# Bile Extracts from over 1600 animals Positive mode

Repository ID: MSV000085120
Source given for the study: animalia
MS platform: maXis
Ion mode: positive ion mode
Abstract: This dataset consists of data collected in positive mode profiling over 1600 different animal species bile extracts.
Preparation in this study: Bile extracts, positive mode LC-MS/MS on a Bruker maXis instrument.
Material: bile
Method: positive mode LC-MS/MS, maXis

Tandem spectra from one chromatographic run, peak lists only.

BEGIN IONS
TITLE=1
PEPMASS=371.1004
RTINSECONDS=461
355.0683 13
304.0160 9
303.0180 29
300.0621 15
299.0622 45
287.0110 10
286.0135 17
285.0108 100
284.9664 17
283.0332 13
268.9874 15
267.0007 13
225.0424 10
167.0612 15
END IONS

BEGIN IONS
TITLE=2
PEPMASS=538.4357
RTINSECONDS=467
538.4351 100
441.3539 3
311.2975 5
311.2750 4
299.0589 3
285.0072 3
284.3091 3
284.2841 5
256.2628 7
227.0405 3
225.0461 7
200.9618 7
181.0304 2
149.0512 2
END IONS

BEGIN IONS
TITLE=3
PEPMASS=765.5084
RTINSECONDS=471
709.5150 10
698.5218 20
697.5264 44
640.4586 9
639.4468 19
638.4492 73
638.3548 6
564.5535 6
515.4448 17
514.4566 71
185.0767 8
184.0764 100
146.9850 28
104.1113 6
END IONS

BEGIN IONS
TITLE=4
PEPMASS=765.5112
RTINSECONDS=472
709.5161 10
699.5392 6
698.5182 27
697.5244 61
639.4490 28
639.3644 5
638.4521 93
563.5366 6
515.4658 32
514.4579 100
514.3674 6
185.0788 7
184.0765 53
146.9858 27
END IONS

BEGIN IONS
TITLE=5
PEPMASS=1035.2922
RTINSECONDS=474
699.5256 11
698.5250 38
697.5206 100
697.3295 3
639.4604 8
638.4495 20
514.4451 3
184.0792 3
END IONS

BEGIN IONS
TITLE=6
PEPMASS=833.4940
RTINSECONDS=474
776.5970 20
699.5226 11
698.5330 35
698.4868 13
697.5228 76
653.6038 15
652.6000 26
639.4566 42
638.4476 100
515.4544 23
514.4585 76
514.3912 13
184.0764 97
146.9868 30
END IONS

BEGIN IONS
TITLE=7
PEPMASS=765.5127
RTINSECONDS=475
709.5209 9
699.5349 7
698.5250 23
697.5164 50
640.4575 7
639.4491 31
638.4496 88
516.4677 6
515.4591 30
514.4564 100
492.4645 5
185.0822 7
184.0765 49
146.9859 22
END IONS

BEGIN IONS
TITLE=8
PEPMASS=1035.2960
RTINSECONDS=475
700.5370 2
699.5262 12
698.5275 40
697.5240 100
697.3789 4
640.4606 3
639.4512 7
638.4474 18
638.3844 5
514.4626 3
184.0727 3
END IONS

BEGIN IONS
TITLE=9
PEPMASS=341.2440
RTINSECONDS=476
266.2779 10
265.2686 39
264.2688 32
229.2343 2
215.1800 3
189.1625 3
186.0793 4
185.0811 22
185.0363 3
184.0763 100
147.1170 3
133.1160 2
125.0042 20
98.9891 3
END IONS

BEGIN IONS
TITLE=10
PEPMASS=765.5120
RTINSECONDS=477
709.5111 10
699.5335 6
698.5178 23
697.5201 63
640.4619 11
639.4506 32
638.4514 100
516.4731 10
515.4567 43
514.4570 93
474.4621 5
185.0816 6
184.0757 53
146.9849 29
END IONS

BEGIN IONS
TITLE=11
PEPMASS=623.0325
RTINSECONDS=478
623.0295 91
558.0167 41
541.0082 14
539.9963 100
477.9919 56
475.9908 32
455.9856 24
415.9704 17
413.9854 18
393.9625 21
371.9699 9
351.9593 8
331.9582 12
125.9932 8
END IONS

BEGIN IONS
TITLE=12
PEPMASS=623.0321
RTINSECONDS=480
623.0313 100
559.0130 10
558.0160 36
541.0101 13
540.0079 95
477.9896 54
475.9940 30
455.9824 18
415.9699 22
413.9740 19
393.9703 29
353.9614 11
351.9535 17
331.9491 11
END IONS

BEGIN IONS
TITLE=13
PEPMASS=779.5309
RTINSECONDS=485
713.5463 15
712.5419 50
711.5407 78
654.4745 13
653.4657 38
652.4711 100
530.4694 9
529.4739 40
528.4768 98
506.4973 6
488.4762 5
185.0808 5
184.0755 42
146.9872 40
END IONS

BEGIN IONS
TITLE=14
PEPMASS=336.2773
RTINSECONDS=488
278.2865 4
265.2710 10
264.2678 55
242.2464 3
185.0772 7
184.0759 100
125.0043 8
END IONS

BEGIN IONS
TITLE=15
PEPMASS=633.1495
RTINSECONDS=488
633.1472 100
361.0253 1
358.0631 2
357.0664 5
356.0691 2
355.0641 2
301.0594 2
300.0621 2
299.0524 2
287.0058 2
285.0106 2
227.0373 1
225.0551 2
223.0644 2
END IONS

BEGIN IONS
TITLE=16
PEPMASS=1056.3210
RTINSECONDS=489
713.5490 9
712.5434 46
711.5400 100
653.4689 7
652.4661 15
528.4747 3
184.0773 3
END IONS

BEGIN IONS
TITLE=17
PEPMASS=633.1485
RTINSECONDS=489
633.1494 100
361.0271 1
358.0657 2
357.0621 4
356.0666 1
355.0681 1
301.0586 3
299.0646 3
287.0055 2
286.0088 1
285.0085 2
225.0496 2
224.0689 1
223.0650 3
END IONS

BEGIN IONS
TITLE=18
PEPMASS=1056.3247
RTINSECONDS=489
713.5352 8
712.5449 44
711.5397 100
711.3409 3
654.4725 2
653.4708 5
652.4666 16
184.0736 3
END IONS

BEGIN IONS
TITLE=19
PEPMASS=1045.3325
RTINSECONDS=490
713.5509 7
712.5413 27
711.5390 62
698.5260 2
697.5255 4
691.5685 5
690.5602 14
689.5545 36
653.4690 6
652.4675 11
185.0802 6
184.0755 100
END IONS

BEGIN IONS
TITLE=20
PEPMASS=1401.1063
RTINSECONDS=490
1401.1027 29
713.5496 10
712.5436 45
712.3868 3
711.5406 100
711.4057 5
711.3334 2
653.4608 3
652.4700 8
184.0765 2
END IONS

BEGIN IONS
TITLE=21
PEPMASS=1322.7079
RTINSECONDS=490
713.5461 10
712.5422 39
711.5386 100
653.4749 7
652.4650 18
END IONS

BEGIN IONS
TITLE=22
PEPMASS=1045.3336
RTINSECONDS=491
713.5460 5
712.5435 25
711.5405 52
697.5200 3
691.5656 3
690.5614 15
689.5588 29
653.4675 4
652.4622 9
185.0774 5
184.0759 100
END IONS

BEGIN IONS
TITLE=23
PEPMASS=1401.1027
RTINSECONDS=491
1401.1132 13
713.5453 9
712.5457 43
711.5398 100
653.4681 5
652.4620 12
184.0770 3
END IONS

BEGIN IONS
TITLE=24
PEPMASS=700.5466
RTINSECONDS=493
697.5145 3
689.5608 4
653.4703 5
652.4665 15
640.4784 3
639.4589 3
638.4479 7
529.4791 3
528.4749 10
515.4578 3
514.4551 6
185.0792 6
184.0759 100
146.9855 4
END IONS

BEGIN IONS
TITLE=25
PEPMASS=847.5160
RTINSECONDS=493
844.6385 4
785.5556 5
713.5314 10
712.5413 42
711.5347 100
711.3428 4
654.4711 5
653.4656 18
652.4559 33
528.4750 10
478.3246 4
477.3150 6
185.0794 5
184.0767 41
END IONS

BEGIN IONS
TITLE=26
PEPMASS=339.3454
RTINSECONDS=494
265.2694 15
264.2707 36
185.0789 15
184.0738 100
149.1355 14
135.1213 28
121.1039 16
114.0976 10
111.0838 10
109.1079 10
107.0900 13
97.1035 12
97.0734 20
95.0912 14
END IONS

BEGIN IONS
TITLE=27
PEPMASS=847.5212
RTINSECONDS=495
786.5367 8
713.5389 10
712.5416 36
711.5428 98
654.4813 13
654.4384 7
653.4625 32
653.3755 7
652.4644 100
652.3423 11
529.4805 32
528.4771 89
184.0741 53
146.9827 29
END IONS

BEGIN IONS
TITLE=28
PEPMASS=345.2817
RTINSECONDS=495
278.2822 3
265.2688 10
264.2678 56
242.2501 3
185.0796 6
184.0754 100
125.0030 7
END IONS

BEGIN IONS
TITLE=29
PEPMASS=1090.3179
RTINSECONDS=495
811.4515 4
809.6316 4
713.5446 15
712.5425 45
712.4067 4
711.5408 100
711.2739 4
654.4852 4
652.4648 19
652.4047 7
528.4643 5
378.9270 6
198.0924 5
184.0763 17
END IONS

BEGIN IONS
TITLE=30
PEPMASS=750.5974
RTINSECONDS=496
528.4686 3
415.2687 3
414.2694 27
413.2643 100
413.1436 3
360.3201 3
302.1512 3
301.1416 14
189.0148 3
185.0825 4
184.0759 54
146.9850 2
END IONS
